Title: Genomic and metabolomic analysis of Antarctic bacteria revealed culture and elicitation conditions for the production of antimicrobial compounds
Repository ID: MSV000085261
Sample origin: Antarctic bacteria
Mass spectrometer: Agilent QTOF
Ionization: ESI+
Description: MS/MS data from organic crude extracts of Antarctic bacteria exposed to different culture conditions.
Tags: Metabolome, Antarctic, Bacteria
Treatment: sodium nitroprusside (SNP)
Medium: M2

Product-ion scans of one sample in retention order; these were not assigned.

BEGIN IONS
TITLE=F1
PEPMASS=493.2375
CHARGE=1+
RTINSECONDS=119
55.049 5
169.038 9
237.088 5
237.140 39
383.200 100
383.270 4
384.202 19
385.206 8
457.120 4
493.238 84
END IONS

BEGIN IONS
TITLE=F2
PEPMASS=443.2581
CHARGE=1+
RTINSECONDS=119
99.038 7
180.059 3
212.976 7
229.027 4
261.002 3
279.092 3
304.105 3
311.181 9
324.150 3
325.193 4
349.105 4
428.247 4
429.083 3
443.257 100
END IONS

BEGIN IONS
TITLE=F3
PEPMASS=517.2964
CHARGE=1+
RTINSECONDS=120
183.093 4
187.057 7
340.182 4
353.228 5
354.240 4
357.186 100
357.404 4
358.192 21
500.277 4
517.292 21
END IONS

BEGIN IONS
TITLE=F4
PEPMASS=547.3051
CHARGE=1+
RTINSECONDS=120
387.189 1
491.192 2
513.369 3
547.305 100
END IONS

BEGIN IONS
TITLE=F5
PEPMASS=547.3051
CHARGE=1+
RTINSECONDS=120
153.096 6
212.125 3
313.121 1
318.243 2
336.122 6
353.221 2
370.140 5
387.204 12
390.794 1
394.156 2
437.199 5
449.141 12
524.204 4
547.308 100
END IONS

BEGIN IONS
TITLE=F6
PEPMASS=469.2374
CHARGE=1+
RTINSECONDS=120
155.061 5
183.103 5
221.077 3
275.066 3
309.861 6
325.194 5
326.201 3
329.147 4
329.260 2
340.208 5
359.190 2
387.220 3
453.212 3
469.238 100
END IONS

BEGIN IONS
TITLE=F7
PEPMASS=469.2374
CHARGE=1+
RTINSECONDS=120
155.063 32
156.074 5
183.102 12
221.087 8
273.087 22
273.114 6
279.129 4
301.123 49
323.178 16
325.194 100
326.199 15
329.155 29
434.259 5
469.234 49
END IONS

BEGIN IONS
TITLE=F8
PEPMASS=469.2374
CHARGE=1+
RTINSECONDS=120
85.026 43
127.032 12
136.033 11
155.066 100
169.046 42
183.094 41
187.054 25
188.065 9
194.072 12
257.122 9
301.125 25
302.126 12
324.182 8
325.194 23
END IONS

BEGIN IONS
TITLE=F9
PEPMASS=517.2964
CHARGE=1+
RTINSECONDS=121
187.053 5
353.221 4
357.187 100
358.190 22
517.297 27
END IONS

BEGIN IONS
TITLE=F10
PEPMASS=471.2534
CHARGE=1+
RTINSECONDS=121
140.071 1
155.064 9
156.072 2
169.044 2
187.057 2
277.245 1
297.181 1
301.119 18
302.124 3
325.196 14
326.198 3
357.184 1
471.255 100
END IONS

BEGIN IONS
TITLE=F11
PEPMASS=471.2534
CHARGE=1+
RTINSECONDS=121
71.043 9
123.040 26
155.066 100
156.070 9
167.063 7
169.039 9
169.053 7
187.052 22
187.106 8
301.128 17
302.132 7
325.192 40
368.211 11
447.201 6
END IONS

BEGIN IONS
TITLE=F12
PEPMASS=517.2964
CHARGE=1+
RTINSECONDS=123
187.056 6
353.226 5
357.188 100
358.194 12
517.297 22
END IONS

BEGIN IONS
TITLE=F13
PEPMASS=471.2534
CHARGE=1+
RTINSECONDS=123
155.066 7
169.043 2
187.053 1
193.122 1
301.125 11
302.126 2
303.122 1
325.199 12
326.196 3
385.227 1
471.258 100
END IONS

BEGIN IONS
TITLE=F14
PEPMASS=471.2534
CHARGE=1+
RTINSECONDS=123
71.050 10
125.032 11
129.040 6
155.066 100
156.065 36
157.027 7
169.048 34
183.103 11
187.052 22
187.102 13
211.126 20
301.131 36
325.197 28
326.207 13
END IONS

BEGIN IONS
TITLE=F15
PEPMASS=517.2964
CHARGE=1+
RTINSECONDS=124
121.063 1
183.094 2
353.239 1
357.183 11
358.190 3
385.209 1
402.946 2
515.401 1
517.298 100
END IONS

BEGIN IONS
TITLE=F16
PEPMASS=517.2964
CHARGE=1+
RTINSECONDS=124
183.096 7
207.131 10
212.081 8
243.065 5
346.186 10
353.220 10
354.123 6
357.187 100
358.201 10
359.196 14
374.173 7
407.183 5
502.266 7
517.299 28
END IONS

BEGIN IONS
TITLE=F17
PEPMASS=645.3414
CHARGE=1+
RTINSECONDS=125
315.086 3
353.208 5
475.210 3
499.097 2
641.217 2
645.338 100
END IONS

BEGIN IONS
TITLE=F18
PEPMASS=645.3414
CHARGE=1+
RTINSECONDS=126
71.040 5
174.112 5
180.080 5
315.082 2
328.198 2
331.088 7
334.069 2
353.218 10
371.151 3
403.979 5
449.116 2
475.205 6
499.270 2
645.337 100
END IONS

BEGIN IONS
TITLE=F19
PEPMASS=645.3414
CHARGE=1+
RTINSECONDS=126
169.034 26
170.040 37
183.082 67
306.151 26
315.089 87
316.090 14
329.139 32
353.209 100
354.215 29
355.216 21
355.232 27
475.212 20
475.233 18
499.267 22
END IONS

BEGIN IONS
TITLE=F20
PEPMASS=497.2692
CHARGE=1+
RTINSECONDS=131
155.012 21
182.032 23
183.044 24
237.092 100
307.150 25
351.157 32
END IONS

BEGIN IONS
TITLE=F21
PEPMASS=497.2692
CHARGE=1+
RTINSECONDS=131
59.004 14
71.004 20
95.039 16
102.990 22
155.015 33
168.990 15
170.001 11
183.048 18
237.088 100
238.091 28
351.163 62
352.171 38
356.089 14
383.156 16
END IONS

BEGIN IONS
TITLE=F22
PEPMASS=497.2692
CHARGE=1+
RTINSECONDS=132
169.039 12
183.092 100
184.095 5
187.049 11
329.150 18
353.222 26
354.224 5
END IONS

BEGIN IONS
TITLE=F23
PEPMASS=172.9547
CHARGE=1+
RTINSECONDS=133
60.071 15
74.008 100
75.013 8
82.054 57
91.043 36
92.049 13
108.974 6
END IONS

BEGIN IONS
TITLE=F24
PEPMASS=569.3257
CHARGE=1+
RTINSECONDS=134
86.057 9
169.048 29
187.054 13
188.065 10
209.122 7
227.126 13
237.144 100
238.147 12
255.157 10
261.147 9
383.202 38
423.270 67
424.272 18
569.325 42
END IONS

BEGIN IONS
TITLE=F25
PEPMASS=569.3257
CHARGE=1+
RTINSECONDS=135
118.066 3
169.044 5
207.097 3
233.141 1
237.160 1
338.851 1
348.105 2
383.219 1
385.206 5
425.289 2
425.314 2
526.221 2
543.501 1
569.330 100
END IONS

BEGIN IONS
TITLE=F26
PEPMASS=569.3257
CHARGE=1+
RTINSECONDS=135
164.095 5
237.144 5
239.160 12
294.087 4
366.240 4
369.209 4
384.202 4
385.217 29
423.264 6
424.267 6
425.290 21
427.273 4
515.238 5
569.328 100
END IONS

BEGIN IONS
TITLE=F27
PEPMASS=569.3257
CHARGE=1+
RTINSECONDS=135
109.019 7
169.046 31
187.053 30
209.116 9
211.131 7
237.143 22
239.160 100
240.165 18
383.202 12
385.218 26
401.207 14
423.267 16
425.282 69
426.290 17
END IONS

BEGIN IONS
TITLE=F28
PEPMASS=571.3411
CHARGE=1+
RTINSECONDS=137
60.053 1
239.172 1
279.108 1
357.192 1
385.218 2
401.207 2
402.213 1
425.286 3
426.288 1
509.349 1
571.348 100
END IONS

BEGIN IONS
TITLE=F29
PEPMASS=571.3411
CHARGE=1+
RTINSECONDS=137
71.045 9
147.112 10
169.052 10
187.055 32
211.129 24
212.131 15
227.120 11
239.162 100
255.157 41
358.203 10
385.214 30
386.219 11
425.284 72
426.291 25
END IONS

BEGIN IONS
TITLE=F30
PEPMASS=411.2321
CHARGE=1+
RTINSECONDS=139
59.006 7
102.991 18
163.048 8
183.042 17
198.032 12
241.053 14
251.072 48
252.080 37
253.087 25
267.941 8
307.136 15
313.163 4
325.144 100
407.186 12
END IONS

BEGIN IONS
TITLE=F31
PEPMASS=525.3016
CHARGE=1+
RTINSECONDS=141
168.994 12
183.045 100
184.048 9
187.003 12
329.104 16
379.196 26
380.198 7
END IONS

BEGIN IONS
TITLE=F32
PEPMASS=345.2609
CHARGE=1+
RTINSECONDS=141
54.978 34
55.014 41
68.988 19
69.024 100
80.012 21
93.021 37
97.015 7
97.053 11
105.019 13
139.053 8
149.078 21
275.038 13
END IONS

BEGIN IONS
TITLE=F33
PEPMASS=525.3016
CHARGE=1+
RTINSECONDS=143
171.084 63
184.040 62
329.093 60
379.195 100
380.186 36
383.149 58
END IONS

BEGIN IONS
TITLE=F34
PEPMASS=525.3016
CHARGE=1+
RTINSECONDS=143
140.021 8
165.038 9
168.993 27
183.048 9
209.063 14
211.076 47
237.094 44
303.081 8
329.104 27
357.136 42
379.192 100
380.199 17
381.208 76
383.153 25
END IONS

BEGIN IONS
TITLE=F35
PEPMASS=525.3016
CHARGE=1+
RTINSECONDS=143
168.995 48
183.043 62
184.050 16
187.004 23
211.077 100
212.079 9
237.093 31
329.100 8
357.139 29
358.134 6
379.192 24
380.194 13
381.212 28
383.150 11
END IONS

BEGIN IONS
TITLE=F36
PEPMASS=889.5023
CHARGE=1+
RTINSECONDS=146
149.019 1
385.172 4
385.211 1
386.182 1
472.517 1
527.325 11
528.312 4
528.334 3
529.324 2
549.296 10
550.297 1
551.300 1
778.075 1
889.512 100
END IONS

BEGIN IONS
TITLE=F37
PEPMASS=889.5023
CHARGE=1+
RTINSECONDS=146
385.180 20
386.186 5
527.321 100
528.321 29
549.298 63
550.300 21
889.509 61
END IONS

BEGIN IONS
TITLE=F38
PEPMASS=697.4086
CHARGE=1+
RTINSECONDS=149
164.013 9
182.073 3
185.037 3
203.066 3
286.091 4
347.095 3
383.192 3
483.082 3
529.257 5
553.358 3
554.343 5
639.412 10
640.408 5
697.412 100
END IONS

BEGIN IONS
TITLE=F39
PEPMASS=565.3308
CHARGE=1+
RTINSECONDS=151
229.150 1
301.129 1
387.303 1
387.337 1
421.308 1
507.331 2
551.411 2
565.333 100
END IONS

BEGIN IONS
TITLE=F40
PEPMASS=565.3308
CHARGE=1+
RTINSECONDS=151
125.090 2
141.010 3
157.124 1
200.066 1
221.135 2
223.128 2
237.145 2
291.076 3
309.117 1
325.264 2
327.340 2
357.196 2
508.759 1
565.333 100
END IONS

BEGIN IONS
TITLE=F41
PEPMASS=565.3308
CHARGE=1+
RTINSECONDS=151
96.989 5
99.003 6
123.076 6
170.048 9
211.131 8
212.127 7
283.276 5
345.149 8
358.197 7
395.182 5
479.216 6
507.327 19
508.330 7
565.334 100
END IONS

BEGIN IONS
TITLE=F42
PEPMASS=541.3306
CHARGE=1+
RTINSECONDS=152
59.072 86
189.145 96
193.168 67
299.191 100
339.297 69
357.207 51
371.216 24
372.210 53
385.223 42
395.287 36
END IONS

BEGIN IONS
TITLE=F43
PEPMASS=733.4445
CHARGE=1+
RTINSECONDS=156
130.116 1
153.123 1
352.130 3
461.293 1
564.498 1
590.816 1
702.433 1
715.441 4
716.451 1
728.932 1
733.453 100
END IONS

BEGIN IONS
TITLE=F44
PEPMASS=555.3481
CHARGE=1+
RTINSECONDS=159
127.033 33
131.088 36
161.135 36
169.049 55
187.065 38
211.122 26
239.157 100
240.172 36
289.173 26
385.216 44
386.215 28
409.296 93
410.284 36
555.342 59
END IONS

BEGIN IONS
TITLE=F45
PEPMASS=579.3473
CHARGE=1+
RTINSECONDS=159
169.047 14
187.057 30
237.146 100
238.149 16
265.178 54
266.181 10
383.204 20
384.212 6
411.235 19
433.292 42
434.294 14
435.308 27
436.309 5
579.346 18
END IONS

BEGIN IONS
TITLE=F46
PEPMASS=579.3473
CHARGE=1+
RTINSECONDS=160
94.058 2
237.144 2
237.212 1
265.177 2
284.967 1
373.086 2
383.205 3
411.242 3
433.290 2
434.283 1
435.316 3
436.307 1
436.331 1
579.352 100
END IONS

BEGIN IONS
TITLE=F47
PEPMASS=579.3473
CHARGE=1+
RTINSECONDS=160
85.029 4
169.048 14
187.057 18
211.127 5
237.145 22
265.178 100
266.181 5
411.235 37
434.289 4
435.308 84
436.311 21
END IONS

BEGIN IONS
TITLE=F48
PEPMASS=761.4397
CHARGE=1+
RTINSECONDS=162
467.762 2
667.405 1
699.443 5
699.478 3
700.440 4
715.385 2
715.450 1
737.359 1
756.840 1
761.446 100
END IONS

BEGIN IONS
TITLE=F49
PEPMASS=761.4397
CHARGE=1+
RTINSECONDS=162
204.107 1
474.336 1
564.499 2
571.380 4
629.401 2
699.434 7
699.476 2
700.225 1
700.445 5
709.248 1
713.388 3
729.449 2
744.466 1
761.444 100
END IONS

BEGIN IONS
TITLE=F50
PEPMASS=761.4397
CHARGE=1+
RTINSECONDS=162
86.057 6
259.163 6
453.308 9
496.307 6
606.347 7
699.441 100
700.444 49
701.457 27
702.451 8
717.445 10
717.753 4
743.418 5
761.444 62
END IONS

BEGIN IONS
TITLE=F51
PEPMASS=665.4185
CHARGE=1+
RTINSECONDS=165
237.141 1
407.275 1
553.335 16
554.332 6
665.426 100
END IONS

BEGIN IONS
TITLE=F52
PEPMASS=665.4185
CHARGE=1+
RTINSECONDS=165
553.336 100
554.337 39
555.337 10
665.423 71
END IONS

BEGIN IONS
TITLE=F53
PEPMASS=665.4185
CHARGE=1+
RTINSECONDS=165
169.045 13
187.055 8
237.144 67
238.150 10
239.154 8
281.133 15
383.205 35
384.203 14
407.276 74
408.279 14
409.284 16
553.335 100
554.333 34
555.336 13
END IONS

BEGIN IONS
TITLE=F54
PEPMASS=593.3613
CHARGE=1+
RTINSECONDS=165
237.150 3
327.342 5
447.300 13
449.299 4
505.217 4
565.740 1
593.362 100
END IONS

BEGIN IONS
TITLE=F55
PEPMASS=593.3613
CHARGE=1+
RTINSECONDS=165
265.175 12
293.205 12
327.341 14
356.159 4
383.205 9
411.238 3
423.191 6
447.292 18
449.319 17
533.360 8
593.368 100
END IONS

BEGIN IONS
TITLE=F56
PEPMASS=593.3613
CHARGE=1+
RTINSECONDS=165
148.080 30
187.062 47
211.133 34
237.143 24
239.155 73
265.178 27
279.190 33
310.306 24
313.211 24
357.177 44
384.208 24
385.208 32
447.297 59
449.329 100
END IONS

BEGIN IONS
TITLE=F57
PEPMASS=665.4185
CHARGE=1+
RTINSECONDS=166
383.158 10
407.227 4
553.297 100
554.299 40
555.302 15
END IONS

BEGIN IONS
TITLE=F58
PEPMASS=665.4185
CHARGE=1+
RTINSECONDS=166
168.994 13
237.091 64
239.107 11
281.083 32
383.153 49
384.161 14
385.151 12
407.227 41
408.232 31
409.242 22
495.257 10
553.297 100
554.296 52
555.313 31
END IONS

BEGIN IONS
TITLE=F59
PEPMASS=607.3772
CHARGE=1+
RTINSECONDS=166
106.950 9
139.899 11
168.992 22
187.002 18
237.088 87
238.094 39
265.122 100
266.124 24
351.102 9
383.155 48
384.163 19
411.184 42
461.281 54
462.291 21
END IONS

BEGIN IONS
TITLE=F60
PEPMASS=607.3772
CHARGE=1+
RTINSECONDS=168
145.023 1
169.052 1
241.150 1
439.255 4
439.283 2
461.316 2
462.313 1
463.325 1
464.359 1
525.770 1
565.346 1
603.500 1
604.035 1
607.383 100
END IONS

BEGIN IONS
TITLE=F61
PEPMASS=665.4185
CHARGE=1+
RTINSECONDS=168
110.030 2
262.104 2
283.149 1
385.205 1
407.291 2
495.296 2
553.333 9
554.339 4
555.352 26
556.340 4
556.365 3
665.426 100
END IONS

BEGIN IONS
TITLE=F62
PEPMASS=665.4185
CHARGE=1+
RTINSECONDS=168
169.046 6
237.143 8
239.162 33
281.137 22
282.134 5
385.221 31
386.223 5
407.281 9
409.294 43
410.295 8
553.332 15
555.351 100
556.354 26
END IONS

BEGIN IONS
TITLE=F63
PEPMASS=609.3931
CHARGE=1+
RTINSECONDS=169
85.027 12
169.043 11
187.058 21
211.138 10
239.160 14
265.170 10
293.209 91
294.212 16
439.264 48
440.272 8
441.257 8
463.340 100
464.343 36
609.392 52
END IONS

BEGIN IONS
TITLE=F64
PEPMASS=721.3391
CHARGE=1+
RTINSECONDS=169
207.024 2
354.235 1
385.176 1
391.102 4
410.129 1
551.210 2
716.674 1
718.858 1
721.345 100
END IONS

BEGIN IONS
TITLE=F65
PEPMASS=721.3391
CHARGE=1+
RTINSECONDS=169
171.138 2
207.028 1
353.221 1
353.305 1
355.230 2
391.102 8
392.096 1
442.407 1
551.209 4
554.203 1
556.283 1
637.344 1
703.348 1
721.348 100
END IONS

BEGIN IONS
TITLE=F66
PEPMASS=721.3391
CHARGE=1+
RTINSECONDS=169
183.099 5
223.063 5
305.070 5
353.228 36
354.226 6
391.104 100
392.105 27
393.101 24
394.096 6
410.118 6
551.216 10
552.217 8
555.296 11
721.349 23
END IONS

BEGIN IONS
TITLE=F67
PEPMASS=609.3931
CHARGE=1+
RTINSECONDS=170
293.201 5
293.217 6
385.212 3
440.278 2
464.359 1
594.403 1
607.456 1
609.398 100
END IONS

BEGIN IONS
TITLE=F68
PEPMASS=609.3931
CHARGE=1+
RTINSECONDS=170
293.208 5
385.226 1
413.239 2
439.277 2
440.263 2
440.291 1
441.344 2
442.282 2
463.346 2
609.402 100
END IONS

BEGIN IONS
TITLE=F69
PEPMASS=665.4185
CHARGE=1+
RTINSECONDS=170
138.076 1
245.981 1
281.140 1
289.931 1
408.422 1
495.290 1
496.297 1
512.881 1
555.350 6
556.360 2
606.476 1
652.033 1
665.424 100
END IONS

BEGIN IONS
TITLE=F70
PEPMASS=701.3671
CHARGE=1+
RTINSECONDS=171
59.060 8
237.147 7
239.160 6
317.085 100
318.085 20
319.089 10
335.091 9
407.277 44
408.279 20
409.290 22
531.241 19
532.238 7
533.256 12
701.374 20
END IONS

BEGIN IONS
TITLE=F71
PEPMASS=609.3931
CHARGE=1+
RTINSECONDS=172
110.099 1
237.148 1
283.255 1
383.199 1
407.171 1
413.267 1
463.345 1
464.346 1
606.510 1
609.398 100
END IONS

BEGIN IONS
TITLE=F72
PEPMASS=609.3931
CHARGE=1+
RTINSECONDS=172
162.092 2
169.075 1
187.064 2
237.145 1
267.189 2
293.199 1
296.209 2
383.203 2
384.201 1
395.238 1
413.245 2
463.342 5
593.291 1
609.399 100
END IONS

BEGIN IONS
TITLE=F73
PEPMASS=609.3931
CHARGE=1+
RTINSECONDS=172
77.036 13
169.051 19
187.056 25
237.146 100
238.154 22
267.197 69
293.205 21
294.208 12
383.199 24
413.247 27
463.336 75
464.340 53
465.352 12
609.395 90
END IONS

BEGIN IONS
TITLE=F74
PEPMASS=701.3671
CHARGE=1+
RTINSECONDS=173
133.013 1
157.120 3
317.088 5
407.274 10
408.275 2
409.301 2
531.246 1
531.270 2
533.251 3
563.496 1
564.171 1
609.345 1
611.337 1
701.373 100
END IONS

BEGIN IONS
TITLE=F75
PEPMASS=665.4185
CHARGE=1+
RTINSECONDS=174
125.101 3
192.055 3
237.144 4
281.130 5
349.236 3
407.285 2
410.285 3
434.297 3
495.295 4
547.362 2
553.327 10
555.344 8
556.362 4
665.422 100
END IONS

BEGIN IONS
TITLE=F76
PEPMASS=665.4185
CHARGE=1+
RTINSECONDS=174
132.099 9
149.096 12
237.143 33
281.137 100
282.137 33
299.145 8
385.212 10
407.279 19
409.294 13
495.292 11
553.327 16
553.348 12
555.350 16
665.417 15
END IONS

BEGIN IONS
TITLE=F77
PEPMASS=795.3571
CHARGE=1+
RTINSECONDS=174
59.059 4
60.062 5
118.088 4
225.061 5
245.063 4
245.811 1
247.163 2
281.053 2
337.066 7
353.220 2
429.280 6
465.119 5
792.004 2
795.357 100
END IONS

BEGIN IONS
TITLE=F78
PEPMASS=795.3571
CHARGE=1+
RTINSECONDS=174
112.048 5
179.986 7
199.178 8
236.023 4
465.116 11
466.119 7
555.338 9
597.347 4
625.218 4
626.235 7
692.402 5
781.646 4
792.184 4
795.359 100
END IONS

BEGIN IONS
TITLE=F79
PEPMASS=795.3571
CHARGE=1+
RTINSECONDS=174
59.047 20
218.017 14
331.226 11
337.073 23
338.075 18
353.224 39
411.186 13
465.122 100
466.122 18
467.131 21
625.223 23
626.219 16
628.229 13
795.359 87
END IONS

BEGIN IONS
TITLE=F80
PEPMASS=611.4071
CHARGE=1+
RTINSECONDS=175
87.040 3
155.138 1
161.121 3
187.056 1
284.129 1
295.223 1
385.232 1
441.289 3
461.391 1
465.353 5
466.346 1
466.365 1
474.321 1
611.414 100
END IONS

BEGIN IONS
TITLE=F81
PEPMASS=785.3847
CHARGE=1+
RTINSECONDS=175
57.032 6
59.057 7
87.048 6
224.072 5
262.087 8
382.126 9
434.310 15
557.195 8
626.600 6
640.421 5
703.441 6
772.542 14
779.593 5
785.396 100
END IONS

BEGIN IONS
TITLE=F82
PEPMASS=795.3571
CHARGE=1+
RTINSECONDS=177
73.044 2
465.118 1
466.119 1
467.105 1
626.229 1
747.739 1
795.369 100
END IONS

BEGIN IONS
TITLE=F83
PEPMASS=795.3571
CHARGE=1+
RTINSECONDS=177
153.127 2
197.144 1
223.057 3
265.173 1
345.065 1
353.234 1
354.236 1
465.122 5
466.134 1
625.250 2
627.225 1
628.220 1
792.931 1
795.365 100
END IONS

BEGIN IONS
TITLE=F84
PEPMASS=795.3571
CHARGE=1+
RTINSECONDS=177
185.104 6
281.057 5
353.227 21
354.230 9
465.124 100
466.121 39
467.120 25
483.131 5
555.289 8
555.314 6
625.228 20
626.230 16
627.223 10
795.367 52
END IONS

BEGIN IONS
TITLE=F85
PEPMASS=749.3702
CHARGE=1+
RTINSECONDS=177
223.063 3
381.259 6
385.178 1
391.100 6
393.114 2
551.204 1
579.247 3
580.249 2
611.810 2
645.313 1
663.424 2
690.411 1
746.572 1
749.378 100
END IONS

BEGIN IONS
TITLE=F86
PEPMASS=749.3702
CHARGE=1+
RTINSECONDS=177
67.052 11
72.080 12
129.037 13
138.075 9
211.128 18
381.265 37
391.103 100
392.104 31
393.105 14
409.109 12
579.239 18
580.238 8
583.318 7
749.363 22
END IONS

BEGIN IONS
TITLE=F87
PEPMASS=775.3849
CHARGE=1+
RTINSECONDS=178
99.028 1
111.989 1
248.289 2
351.229 1
385.293 1
391.099 6
407.275 3
547.338 1
605.243 2
750.478 2
772.154 1
772.663 1
775.392 100
END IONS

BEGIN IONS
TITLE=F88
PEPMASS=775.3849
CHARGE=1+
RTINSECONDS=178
59.048 2
122.102 1
391.103 9
392.104 3
407.279 3
421.655 1
519.360 2
555.362 3
605.242 2
632.396 1
655.153 1
716.441 1
727.434 1
775.393 100
END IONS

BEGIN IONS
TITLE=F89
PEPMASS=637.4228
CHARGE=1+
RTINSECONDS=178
321.249 42
397.245 60
426.429 100
467.411 40
END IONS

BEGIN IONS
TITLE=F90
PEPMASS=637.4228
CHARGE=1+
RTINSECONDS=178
266.106 10
321.247 10
325.192 14
385.218 5
423.349 5
467.306 5
491.371 7
492.380 3
527.325 1
623.510 3
637.426 100
END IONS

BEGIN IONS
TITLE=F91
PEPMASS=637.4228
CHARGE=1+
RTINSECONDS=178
85.026 60
85.100 48
119.088 32
169.042 86
211.128 36
239.172 36
267.190 34
283.255 50
321.236 100
365.183 58
442.282 79
467.292 42
468.297 33
491.383 71
END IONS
